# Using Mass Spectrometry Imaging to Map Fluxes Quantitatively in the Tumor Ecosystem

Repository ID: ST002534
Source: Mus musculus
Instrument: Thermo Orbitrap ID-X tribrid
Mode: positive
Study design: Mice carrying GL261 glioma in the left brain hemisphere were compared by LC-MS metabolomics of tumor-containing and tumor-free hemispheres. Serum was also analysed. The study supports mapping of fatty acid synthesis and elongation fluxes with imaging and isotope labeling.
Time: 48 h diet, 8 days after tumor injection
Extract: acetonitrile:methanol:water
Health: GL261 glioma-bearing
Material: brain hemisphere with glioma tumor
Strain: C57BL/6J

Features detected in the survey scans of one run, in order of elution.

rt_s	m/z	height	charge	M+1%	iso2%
728	137.046	3.0e3	-	-	-
730	173.478	1.1e4	-	-	-
730	131.118	6.8e3	-	-	-
730	161.079	5.2e3	-	-	-
730	111.055	3.7e3	-	-	-
730	763.403	3.7e3	-	-	-
730	118.065	3.4e3	-	-	-
730	177.102	3.3e3	-	-	-
730	222.029	3.0e3	-	-	-
730	110.060	2.9e3	-	-	-
730	125.107	2.7e3	-	-	-
732	144.982	7.1e4	-	-	-
732	89.060	5.2e3	-	-	-
732	151.061	3.5e3	-	-	-
732	115.123	2.7e3	-	-	-
734	124.076	2.6e3	-	-	-
736	131.118	6.3e3	-	-	-
736	96.044	3.5e3	-	-	-
736	130.086	3.3e3	-	-	-
736	132.066	3.2e3	-	-	-
738	171.113	4.2e4	-	-	-
738	154.086	7.4e3	-	-	-
738	132.102	6.3e3	-	-	-
738	139.123	6.2e3	-	-	-
738	158.154	6.0e3	-	-	-
738	95.060	5.4e3	-	-	-
738	86.096	4.9e3	-	-	-
738	123.080	4.7e3	-	-	-
738	152.082	4.7e3	-	-	-
738	141.051	4.4e3	-	-	-
738	84.044	3.8e3	-	-	-
738	111.092	3.0e3	-	-	-
740	194.085	3.7e4	1	9	7
740	190.107	9.2e3	-	-	-
740	112.051	6.6e3	-	-	-
740	152.071	5.8e3	-	-	-
740	273.955	5.6e3	-	-	-
740	214.927	5.3e3	-	-	-
740	116.071	5.1e3	-	-	-
740	103.075	4.5e3	-	-	-
740	134.012	4.5e3	-	-	-
740	126.055	4.4e3	-	-	-
740	193.133	4.1e3	-	-	-
740	180.044	3.0e3	-	-	-
740	100.112	2.8e3	-	-	-
742	114.066	4.1e4	-	-	-
742	178.975	1.3e4	-	-	-
742	104.037	6.7e3	-	-	-
742	113.107	4.5e3	-	-	-
742	115.087	3.6e3	-	-	-
742	155.070	3.0e3	-	-	-
744	157.028	9.3e3	-	-	-
744	139.018	7.7e3	-	-	-
744	97.991	5.8e3	-	-	-
744	99.055	4.3e3	-	-	-
744	199.180	3.8e3	-	-	-
744	118.086	3.6e3	-	-	-
744	90.055	3.2e3	-	-	-
746	105.055	4.5e3	-	-	-
746	149.023	3.0e3	-	-	-
746	175.039	2.6e3	-	-	-
748	87.043	4.4e3	-	-	-
748	277.972	3.1e3	-	-	-
749	239.135	4.5e3	-	-	-
749	374.910	4.3e3	-	-	-
749	113.071	3.3e3	-	-	-
749	708.873	3.1e3	-	-	-
751	137.060	7.5e3	-	-	-
751	116.002	6.8e3	-	-	-
751	240.142	5.8e3	-	-	-
753	157.028	9.7e3	-	-	-
753	376.893	9.5e3	-	-	-
753	139.018	7.4e3	-	-	-
753	105.045	5.9e3	-	-	-
753	184.073	5.6e3	-	-	-
753	103.075	5.2e3	-	-	-
753	134.012	5.2e3	-	-	-
753	158.154	4.4e3	-	-	-
753	113.107	4.0e3	-	-	-
753	132.065	3.9e3	-	-	-
753	99.055	3.9e3	-	-	-
753	202.924	3.6e3	-	-	-
753	147.113	3.2e3	-	-	-
753	203.139	3.0e3	-	-	-
753	195.088	2.9e3	-	-	-
755	74.096	7.0e4	1	4	-
755	144.982	6.1e4	-	-	-
755	80.049	8.7e3	-	-	-
755	88.076	7.0e3	-	-	-
755	97.991	7.0e3	-	-	-
755	86.060	6.1e3	-	-	-
755	86.096	5.9e3	-	-	-
755	123.964	5.4e3	-	-	-
755	128.071	5.3e3	-	-	-
755	154.086	5.3e3	-	-	-
755	552.857	5.2e3	-	-	-
755	412.864	3.5e3	-	-	-
755	199.987	3.1e3	-	-	-
755	166.086	2.9e3	-	-	-
755	118.065	2.7e3	-	-	-
757	191.091	9.6e3	-	-	-
757	173.081	5.6e3	-	-	-
757	69.033	2.9e3	-	-	-
757	277.128	2.8e3	-	-	-
759	132.102	7.5e3	-	-	-
759	194.082	5.7e3	-	-	-
759	163.133	4.6e3	-	-	-
759	105.070	2.6e3	-	-	-
761	190.107	8.8e3	-	-	-
761	72.081	6.9e3	-	-	-
761	83.060	4.5e3	-	-	-
761	155.070	4.5e3	-	-	-
761	93.040	3.8e3	-	-	-
761	115.087	3.2e3	-	-	-
763	74.096	6.5e4	-	-	-
763	259.966	1.1e4	-	-	-
763	100.076	6.8e3	-	-	-
763	105.055	6.6e3	-	-	-
763	95.060	6.3e3	-	-	-
763	88.076	5.7e3	-	-	-
763	89.060	5.2e3	-	-	-
763	123.080	5.0e3	-	-	-
763	123.100	4.5e3	-	-	-
763	126.055	4.5e3	-	-	-
763	103.075	4.4e3	-	-	-
763	113.107	4.1e3	-	-	-
763	116.143	3.1e3	-	-	-
765	276.930	1.9e4	-	-	-
765	178.975	1.1e4	-	-	-
765	748.827	6.9e3	-	-	-
765	99.055	4.6e3	-	-	-
765	144.066	4.5e3	-	-	-
765	130.050	4.1e3	-	-	-
765	393.920	4.0e3	-	-	-
765	114.055	3.1e3	-	-	-
767	772.772	5.7e3	-	-	-
767	236.934	4.1e3	-	-	-
767	276.144	3.5e3	-	-	-
767	130.086	3.3e3	-	-	-
767	159.061	3.3e3	-	-	-
767	151.096	3.2e3	-	-	-
767	179.061	3.0e3	-	-	-
767	365.207	2.8e3	-	-	-
767	90.055	2.7e3	-	-	-
769	144.982	5.6e4	-	-	-
769	239.139	3.7e4	-	-	-
769	277.977	3.4e4	-	-	-
769	87.044	1.5e4	-	-	-
769	235.966	1.2e4	-	-	-
769	114.091	7.1e3	-	-	-
769	112.051	6.6e3	-	-	-
769	116.002	6.5e3	-	-	-
769	131.118	6.2e3	-	-	-
769	105.045	6.0e3	-	-	-
769	123.964	5.2e3	-	-	-
769	83.060	4.9e3	-	-	-
769	151.061	4.0e3	-	-	-
769	574.839	3.7e3	-	-	-
769	102.055	3.2e3	-	-	-
771	190.107	8.5e3	-	-	-
771	226.180	6.2e3	-	-	-
771	134.012	4.3e3	-	-	-
771	96.044	3.4e3	-	-	-
771	111.092	2.8e3	-	-	-
773	123.040	2.9e3	-	-	-
773	154.123	2.8e3	-	-	-
775	438.855	1.7e4	-	-	-
775	220.932	1.2e4	-	-	-
775	398.875	6.6e3	-	-	-
775	213.095	5.1e3	-	-	-
775	396.891	4.4e3	-	-	-
775	163.133	4.2e3	-	-	-
775	236.909	3.4e3	-	-	-
777	122.096	5.9e4	-	-	-
777	396.899	4.9e4	-	-	-
777	128.953	3.4e4	-	-	-
777	81.045	2.6e4	-	-	-
777	572.863	2.1e4	-	-	-
777	594.845	1.4e4	-	-	-
777	236.950	9.7e3	-	-	-
777	280.902	9.5e3	-	-	-
777	298.912	8.6e3	-	-	-
777	112.050	6.5e3	-	-	-
777	460.837	6.4e3	-	-	-
777	420.857	5.2e3	-	-	-
777	99.055	4.5e3	-	-	-
777	770.809	3.9e3	-	-	-
777	147.113	3.9e3	-	-	-
777	792.791	3.7e3	-	-	-
777	112.076	3.6e3	-	-	-
777	538.814	3.2e3	-	-	-
777	596.821	3.1e3	-	-	-
777	128.082	2.8e3	-	-	-
777	418.872	2.7e3	-	-	-
779	171.113	4.5e4	1	8	-
779	418.881	4.2e4	-	-	-
779	440.863	3.3e4	-	-	-
779	616.827	1.0e4	-	-	-
779	190.107	9.0e3	-	-	-
779	320.894	7.4e3	-	-	-
779	500.830	6.3e3	-	-	-
779	88.076	6.3e3	-	-	-
779	302.884	6.1e3	-	-	-
779	95.060	5.7e3	-	-	-
779	152.070	5.6e3	-	-	-
779	104.037	5.4e3	-	-	-
779	103.075	5.4e3	-	-	-
779	116.071	5.3e3	-	-	-
779	105.055	5.2e3	-	-	-
779	86.096	5.0e3	-	-	-
779	72.081	4.9e3	-	-	-
779	144.927	4.6e3	-	-	-
779	478.848	4.1e3	-	-	-
779	91.054	3.8e3	-	-	-
779	126.055	3.8e3	-	-	-
779	74.060	3.4e3	-	-	-
779	618.802	3.2e3	-	-	-
779	258.891	3.0e3	-	-	-
779	78.009	2.7e3	-	-	-
779	154.123	2.6e3	-	-	-
781	74.096	7.6e4	-	-	-
781	212.092	5.4e4	-	-	-
781	462.845	2.7e4	-	-	-
781	484.827	1.8e4	-	-	-
781	638.809	1.2e4	-	-	-
781	568.809	8.3e3	-	-	-
781	682.773	7.7e3	-	-	-
781	660.791	7.6e3	-	-	-
781	540.822	7.2e3	-	-	-
781	324.866	6.1e3	-	-	-
781	342.876	5.8e3	-	-	-
781	590.792	5.7e3	-	-	-
781	84.044	4.7e3	-	-	-
781	382.869	3.8e3	-	-	-
781	281.948	3.1e3	-	-	-
782	114.091	7.1e3	-	-	-
782	158.154	6.8e3	-	-	-
782	139.123	4.7e3	-	-	-
782	506.809	3.4e3	-	-	-
782	193.094	3.2e3	-	-	-
782	736.774	2.7e3	-	-	-
784	234.073	9.9e3	-	-	-
784	146.978	6.7e3	-	-	-
784	299.959	5.8e3	-	-	-
784	666.774	5.8e3	-	-	-
784	706.792	5.2e3	-	-	-
784	99.067	3.4e3	-	-	-
784	257.948	3.4e3	-	-	-
784	200.957	2.6e3	-	-	-
786	144.982	8.0e4	-	-	-
786	122.096	6.7e4	1	8	-
786	220.932	3.2e4	-	-	-
786	123.964	1.1e4	-	-	-
786	88.076	8.5e3	-	-	-
786	95.060	5.1e3	-	-	-
786	104.037	5.1e3	-	-	-
786	277.089	4.9e3	-	-	-
786	188.070	4.6e3	-	-	-
788	130.957	1.5e4	-	-	-
788	175.119	4.1e3	-	-	-
788	264.893	3.8e3	-	-	-
788	130.966	3.0e3	-	-	-
788	733.794	2.7e3	-	-	-
790	424.853	4.2e3	-	-	-
792	274.902	3.2e4	-	-	-
792	550.838	7.6e3	-	-	-
792	224.906	6.8e3	-	-	-
792	466.842	6.4e3	-	-	-
792	220.930	6.0e3	-	-	-
792	114.091	5.6e3	-	-	-
792	432.864	5.1e3	-	-	-
792	152.071	5.1e3	-	-	-
792	242.912	5.0e3	-	-	-
792	115.087	3.4e3	-	-	-
792	645.811	3.1e3	-	-	-
794	234.913	5.6e4	-	-	-
794	128.949	3.5e4	-	-	-
794	121.966	2.2e4	-	-	-
794	760.794	1.2e4	-	-	-
794	560.810	9.9e3	-	-	-
794	128.946	9.5e3	-	-	-
794	128.961	8.6e3	-	-	-
794	644.793	7.8e3	-	-	-
794	128.967	7.7e3	-	-	-
794	516.846	7.6e3	-	-	-
794	128.941	7.2e3	-	-	-
794	432.838	6.6e3	-	-	-
794	791.793	6.3e3	-	-	-
794	202.921	6.2e3	-	-	-
794	125.071	5.9e3	-	-	-
794	718.802	5.8e3	-	-	-
794	143.067	5.5e3	-	-	-
794	212.033	4.9e3	-	-	-
794	359.888	4.4e3	-	-	-
794	727.820	3.8e3	-	-	-
794	702.793	2.9e3	-	-	-
796	486.839	6.9e4	-	-	-
796	592.829	6.7e4	1	6	-
796	326.874	5.5e4	-	-	-
796	552.811	5.4e4	1	8	-
796	654.830	4.3e4	1	10	-
796	614.811	3.9e4	-	-	-
796	698.793	2.8e4	-	-	-
796	632.848	2.8e4	-	-	-
796	636.793	2.3e4	-	-	-
796	202.925	2.1e4	-	-	-
796	454.846	2.0e4	-	-	-
796	476.828	1.3e4	-	-	-
796	665.820	1.3e4	-	-	-
796	435.856	1.2e4	-	-	-
796	314.903	1.0e4	-	-	-
796	782.776	9.8e3	-	-	-
796	526.883	9.6e3	-	-	-
796	561.829	9.3e3	-	-	-
796	687.802	7.7e3	-	-	-
796	622.811	7.6e3	-	-	-
796	319.895	7.4e3	-	-	-
796	286.876	7.2e3	-	-	-
796	833.784	7.2e3	-	-	-
796	780.803	6.2e3	-	-	-
796	612.838	5.8e3	-	-	-
796	477.846	5.3e3	-	-	-
796	104.008	4.7e3	-	-	-
796	89.060	4.3e3	-	-	-
796	85.220	4.1e3	-	-	-
796	86.096	4.0e3	-	-	-
796	118.086	3.8e3	-	-	-
796	583.810	3.8e3	-	-	-
796	222.939	3.7e3	-	-	-
796	844.775	3.6e3	-	-	-
796	804.757	3.5e3	-	-	-
796	308.885	3.4e3	-	-	-
796	162.929	3.2e3	-	-	-
796	266.172	3.1e3	-	-	-
796	110.071	3.1e3	-	-	-
797	508.847	7.5e4	1	7	-
797	486.865	6.9e4	-	-	-
797	570.847	6.7e4	1	8	-
797	530.829	6.4e4	1	4	5
797	676.812	4.8e4	1	12	-
797	144.927	3.1e4	-	-	-
797	370.863	2.6e4	-	-	-
797	716.830	2.2e4	-	-	-
797	738.812	2.2e4	-	-	-
797	464.883	2.0e4	-	-	-
797	548.866	2.0e4	-	-	-
797	173.476	1.9e4	-	-	-
797	128.948	1.8e4	-	-	-
797	822.794	1.6e4	-	-	-
797	800.812	1.3e4	-	-	-
797	658.775	1.2e4	-	-	-
797	592.804	1.2e4	-	-	-
797	634.820	1.1e4	-	-	-
797	581.838	1.0e4	-	-	-
797	296.918	1.0e4	-	-	-
797	488.839	8.5e3	-	-	-
797	446.832	8.2e3	-	-	-
797	684.811	7.9e3	-	-	-
797	541.819	7.7e3	-	-	-
797	348.881	7.4e3	-	-	-
797	100.076	7.4e3	-	-	-
797	68.727	6.6e3	-	-	-
797	393.864	6.5e3	-	-	-
797	466.855	6.5e3	-	-	-
797	884.795	6.2e3	-	-	-
797	749.803	6.1e3	-	-	-
797	707.811	5.5e3	-	-	-
797	128.963	5.5e3	-	-	-
797	326.867	4.9e3	-	-	-
797	152.082	4.8e3	-	-	-
797	402.873	4.7e3	-	-	-
797	499.828	4.5e3	-	-	-
797	398.885	4.4e3	-	-	-
797	539.847	4.4e3	-	-	-
797	302.905	4.0e3	-	-	-
797	354.895	3.8e3	-	-	-
797	128.931	3.8e3	-	-	-
797	694.847	3.8e3	-	-	-
797	128.991	3.3e3	-	-	-
797	128.937	3.3e3	-	-	-
797	374.857	3.2e3	-	-	-
797	128.980	3.1e3	-	-	-
797	253.923	3.1e3	-	-	-
797	129.393	2.9e3	-	-	-
797	410.856	2.9e3	-	-	-
799	213.073	6.2e4	1	9	-
799	173.478	2.4e4	-	-	-
799	252.928	2.4e4	-	-	-
799	358.893	1.8e4	-	-	-
799	538.828	1.4e4	-	-	-
799	261.121	8.4e3	-	-	-
799	603.820	6.5e3	-	-	-
799	103.075	5.9e3	-	-	-
799	304.891	5.9e3	-	-	-
799	168.985	5.5e3	-	-	-
799	729.793	5.5e3	-	-	-
799	299.110	4.7e3	-	-	-
799	113.071	4.6e3	-	-	-
799	128.965	3.7e3	-	-	-
799	802.784	3.2e3	-	-	-
